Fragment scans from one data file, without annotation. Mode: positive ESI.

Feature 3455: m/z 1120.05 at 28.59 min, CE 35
|Peak m/z|Int.|
|:---|:---|
|1104.68|4|
|1101.87|100|
|1055.65|14|
|1053.69|5|
|1046.70|20|
|1037.72|7|
|991.88|7|
|987.31|4|
|982.56|17|
|973.67|13|
|907.53|17|
|848.63|4|
|705.50|7|
|662.61|4|

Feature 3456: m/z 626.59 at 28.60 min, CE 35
|Peak m/z|Int.|
|:---|:---|
|618.50|32|
|617.56|100|
|616.79|56|
|614.69|22|
|613.92|24|
|609.23|77|
|608.29|53|
|583.62|18|
|562.30|47|
|558.21|21|
|557.36|20|
|553.56|66|
|498.27|18|
|476.30|18|

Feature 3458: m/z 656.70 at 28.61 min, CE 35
|Peak m/z|Int.|
|:---|:---|
|648.68|18|
|647.55|100|
|646.80|72|
|644.82|17|
|640.53|19|
|639.40|36|
|638.56|72|
|637.77|25|
|591.92|18|
|582.61|16|
|578.43|22|
|564.39|16|
|534.42|28|
|528.07|16|

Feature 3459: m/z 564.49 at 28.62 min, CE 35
|Peak m/z|Int.|
|:---|:---|
|556.00|11|
|555.29|20|
|546.58|8|
|503.32|57|
|502.52|100|
|501.26|9|
|494.38|5|
|493.43|7|
|454.43|10|
|453.51|18|
|396.49|15|
|395.67|9|
|318.40|5|
|317.28|10|

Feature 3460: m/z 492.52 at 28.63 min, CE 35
|Peak m/z|Int.|
|:---|:---|
|483.99|100|
|483.03|40|
|477.76|19|
|475.19|55|
|474.14|64|
|449.17|29|
|447.95|22|
|436.21|24|
|428.21|23|
|425.81|20|
|387.08|33|
|378.32|50|
|364.21|53|
|317.27|24|

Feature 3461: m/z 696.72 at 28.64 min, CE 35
|Peak m/z|Int.|
|:---|:---|
|688.09|66|
|687.17|96|
|686.11|22|
|680.98|80|
|679.54|53|
|678.47|100|
|652.35|29|
|631.79|26|
|628.19|44|
|625.58|29|
|623.95|31|
|579.50|24|
|568.05|29|
|549.11|31|

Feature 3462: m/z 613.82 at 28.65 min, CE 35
|Peak m/z|Int.|
|:---|:---|
|605.66|7|
|604.97|47|
|604.28|100|
|601.43|12|
|596.26|42|
|595.45|38|
|570.60|9|
|544.73|13|
|541.29|7|
|505.04|8|
|503.77|9|
|486.31|20|
|485.31|26|
|437.05|13|

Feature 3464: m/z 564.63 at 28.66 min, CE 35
|Peak m/z|Int.|
|:---|:---|
|556.02|55|
|555.31|70|
|552.55|13|
|547.40|13|
|546.52|31|
|507.06|13|
|503.19|91|
|502.31|100|
|490.31|14|
|454.40|17|
|453.51|37|
|436.44|18|
|396.68|19|
|395.69|22|

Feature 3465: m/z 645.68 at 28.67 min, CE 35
|Peak m/z|Int.|
|:---|:---|
|636.97|32|
|636.18|76|
|630.58|11|
|627.66|100|
|627.01|35|
|586.52|14|
|585.42|17|
|581.69|16|
|572.63|16|
|570.79|16|
|567.41|12|
|517.89|18|
|517.14|18|
|489.41|29|

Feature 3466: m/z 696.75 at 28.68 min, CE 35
|Peak m/z|Int.|
|:---|:---|
|688.14|44|
|687.17|100|
|684.44|20|
|680.87|26|
|680.10|23|
|679.05|36|
|678.33|52|
|652.18|18|
|633.05|18|
|628.40|17|
|619.62|19|
|602.79|16|
|568.49|26|
|549.44|19|

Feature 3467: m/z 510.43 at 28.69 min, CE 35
|Peak m/z|Int.|
|:---|:---|
|502.43|19|
|501.70|100|
|500.97|6|
|493.10|37|
|466.08|4|
|453.07|34|
|445.20|9|
|444.21|10|
|428.31|7|
|395.49|24|
|386.82|4|
|317.37|25|
|204.17|7|
|198.04|4|

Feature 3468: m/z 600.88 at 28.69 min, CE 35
|Peak m/z|Int.|
|:---|:---|
|592.04|61|
|591.33|100|
|588.40|19|
|583.29|34|
|582.23|22|
|557.32|13|
|543.18|11|
|532.18|14|
|531.33|23|
|522.41|15|
|490.68|30|
|477.45|10|
|472.85|64|
|341.19|16|

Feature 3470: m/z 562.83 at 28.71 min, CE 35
|Peak m/z|Int.|
|:---|:---|
|554.36|3|
|501.69|100|
|492.82|6|
|452.85|22|
|445.38|3|
|428.16|5|
|395.35|17|
|317.33|13|
|204.13|3|

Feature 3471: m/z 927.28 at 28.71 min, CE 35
|Peak m/z|Int.|
|:---|:---|
|912.12|3|
|910.20|4|
|909.15|100|
|882.50|4|
|862.95|5|
|854.51|20|
|853.81|38|
|845.57|14|
|844.92|24|
|836.07|6|
|818.12|3|
|796.59|4|
|779.48|4|
|577.38|5|

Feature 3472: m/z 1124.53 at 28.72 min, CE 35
|Peak m/z|Int.|
|:---|:---|
|1107.47|27|
|1106.67|100|
|1105.79|52|
|1060.01|22|
|1033.52|19|
|1009.68|35|
|1002.56|39|
|1001.58|49|
|988.06|14|
|904.70|21|
|894.58|25|
|816.53|15|
|789.38|48|
|703.30|19|

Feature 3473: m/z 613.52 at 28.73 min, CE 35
|Peak m/z|Int.|
|:---|:---|
|605.16|15|
|604.19|100|
|597.06|4|
|596.15|22|
|595.27|18|
|570.56|4|
|551.25|6|
|549.06|7|
|544.45|5|
|540.01|5|
|538.76|6|
|485.20|8|
|463.12|5|
|437.02|8|

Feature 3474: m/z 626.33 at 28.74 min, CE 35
|Peak m/z|Int.|
|:---|:---|
|617.54|52|
|616.69|36|
|613.72|12|
|611.25|10|
|609.50|21|
|608.49|100|
|607.56|51|
|583.45|9|
|581.45|13|
|562.39|11|
|553.70|21|
|532.28|8|
|346.36|11|
|345.30|9|

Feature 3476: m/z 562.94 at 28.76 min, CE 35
|Peak m/z|Int.|
|:---|:---|
|553.80|3|
|501.66|100|
|492.84|8|
|470.90|2|
|452.84|18|
|445.44|2|
|444.26|2|
|428.23|4|
|395.29|17|
|317.23|11|
|204.12|3|

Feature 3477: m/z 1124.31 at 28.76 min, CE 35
|Peak m/z|Int.|
|:---|:---|
|1107.67|31|
|1106.78|100|
|1105.65|62|
|1064.01|10|
|1059.71|7|
|1035.79|8|
|1013.65|10|
|1009.66|16|
|996.40|12|
|995.64|10|
|894.54|23|
|751.24|7|
|649.49|9|
|634.96|8|

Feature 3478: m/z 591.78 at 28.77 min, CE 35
|Peak m/z|Int.|
|:---|:---|
|583.03|100|
|582.31|66|
|574.31|92|
|573.23|15|
|546.87|16|
|533.91|12|
|525.43|15|
|521.36|8|
|517.10|10|
|428.44|11|
|410.33|10|
|408.36|28|
|355.26|13|
|321.25|12|

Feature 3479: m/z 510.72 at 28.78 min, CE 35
|Peak m/z|Int.|
|:---|:---|
|502.47|41|
|501.73|100|
|493.53|19|
|492.88|20|
|453.12|35|
|445.20|10|
|444.26|9|
|428.26|8|
|395.97|11|
|395.35|17|
|345.05|4|
|318.37|5|
|317.33|25|
|204.09|8|

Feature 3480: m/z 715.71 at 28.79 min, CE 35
|Peak m/z|Int.|
|:---|:---|
|706.79|66|
|705.85|78|
|699.51|26|
|698.23|100|
|697.27|70|
|674.82|20|
|671.23|23|
|656.25|24|
|652.26|21|
|651.49|21|
|600.45|37|
|588.28|32|
|587.22|30|
|569.05|20|

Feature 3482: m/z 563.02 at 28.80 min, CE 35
|Peak m/z|Int.|
|:---|:---|
|554.24|2|
|501.69|100|
|492.98|8|
|452.83|18|
|445.48|2|
|428.14|4|
|395.40|17|
|317.28|11|
|204.10|3|

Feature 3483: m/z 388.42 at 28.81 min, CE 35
|Peak m/z|Int.|
|:---|:---|
|380.03|35|
|379.12|9|
|371.22|100|
|370.24|21|
|360.99|10|
|360.15|9|
|346.94|13|
|332.33|12|
|328.83|18|
|317.81|11|
|317.21|9|
|315.21|18|
|314.51|10|
|257.99|15|

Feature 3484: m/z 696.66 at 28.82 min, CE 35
|Peak m/z|Int.|
|:---|:---|
|688.17|27|
|687.22|95|
|684.52|39|
|680.56|37|
|679.38|54|
|678.44|100|
|652.52|20|
|651.71|19|
|637.14|17|
|632.21|17|
|631.58|16|
|619.80|18|
|569.02|21|
|549.57|23|

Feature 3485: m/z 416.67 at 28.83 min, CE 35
|Peak m/z|Int.|
|:---|:---|
|407.91|100|
|407.00|36|
|404.46|33|
|399.30|46|
|398.07|64|
|388.72|17|
|374.51|23|
|372.43|18|
|360.94|23|
|357.99|24|
|348.73|22|
|344.71|20|
|343.00|19|
|332.81|22|

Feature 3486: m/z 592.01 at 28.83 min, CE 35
|Peak m/z|Int.|
|:---|:---|
|583.56|29|
|582.90|56|
|582.26|32|
|574.37|100|
|573.68|32|
|521.38|12|
|446.27|14|
|428.18|23|
|410.25|16|
|408.28|70|
|390.35|12|
|355.22|23|
|321.24|26|
|234.17|16|

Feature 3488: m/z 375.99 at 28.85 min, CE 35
|Peak m/z|Int.|
|:---|:---|
|369.55|53|
|367.00|11|
|363.49|100|
|358.42|10|
|357.58|10|
|316.20|9|
|315.24|10|
|312.02|7|
|308.07|10|
|301.15|8|
|300.40|6|
|291.84|5|
|243.75|8|
|226.13|15|

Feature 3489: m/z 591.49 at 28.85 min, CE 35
|Peak m/z|Int.|
|:---|:---|
|582.95|80|
|582.23|100|
|574.01|31|
|573.18|39|
|550.43|7|
|547.40|15|
|546.66|20|
|534.53|10|
|533.77|24|
|525.86|10|
|525.10|18|
|516.92|9|
|463.02|9|
|395.54|9|

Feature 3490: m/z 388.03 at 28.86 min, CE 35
|Peak m/z|Int.|
|:---|:---|
|387.96|52|
|379.69|100|
|378.90|99|
|373.41|43|
|370.18|33|
|369.42|80|
|359.92|31|
|343.99|29|
|342.94|37|
|331.93|38|
|329.23|28|
|324.61|42|
|257.72|47|
|242.98|28|
